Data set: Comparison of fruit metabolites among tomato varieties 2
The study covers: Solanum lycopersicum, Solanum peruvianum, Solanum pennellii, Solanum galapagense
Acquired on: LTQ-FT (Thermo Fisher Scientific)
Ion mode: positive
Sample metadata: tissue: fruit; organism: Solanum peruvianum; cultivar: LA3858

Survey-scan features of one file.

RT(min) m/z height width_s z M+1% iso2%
50.78 553.263 9.0e3 10 - - -
50.78 1118.683 5.2e3 15 - - -
50.81 143.060 1.1e4 14 - - -
50.81 376.023 8.7e3 72 - - -
50.81 611.277 6.3e3 10 - - -
50.84 1255.534 8.9e3 11 - - -
50.84 1120.734 8.3e3 31 - - -
50.84 391.284 6.1e3 7 - - -
50.87 415.198 9.2e3 16 - - -
50.89 1103.705 1.3e4 61 - - -
50.89 1140.618 8.1e3 81 - - -
50.89 1125.645 7.1e3 43 - - -
50.92 309.998 2.7e4 51 - - -
50.92 709.481 1.7e4 33 - - -
50.92 1254.536 1.1e4 36 - - -
50.95 381.036 2.5e4 27 - - -
51.04 351.290 8.0e4 17 1 22 -
51.04 553.262 1.4e4 10 - - -
51.07 380.037 9.0e3 38 - - -
51.10 818.916 1.0e4 32 - - -
51.10 311.995 1.0e4 28 - - -
51.12 352.321 3.3e4 21 - - -
51.12 308.001 2.3e4 21 - - -
51.12 249.206 1.2e4 21 - - -
51.15 959.565 1.5e4 12 - - -
51.15 810.381 9.8e3 44 - - -
51.15 1140.613 7.2e3 14 - - -
51.15 378.020 4.9e3 19 - - -
51.18 235.183 4.8e4 7 - - -
51.18 381.036 2.3e4 17 - - -
51.18 783.573 1.0e4 29 - - -
51.18 143.060 8.0e3 14 - - -
51.21 308.001 2.5e4 13 - - -
51.21 540.604 1.1e4 37 - - -
51.21 759.591 5.4e3 29 - - -
51.24 553.598 1.0e4 16 - - -
51.24 1142.657 8.9e3 21 - - -
51.24 810.435 7.2e3 11 - - -
51.27 609.291 3.3e4 45 - - -
51.27 1119.731 2.3e4 152 - - -
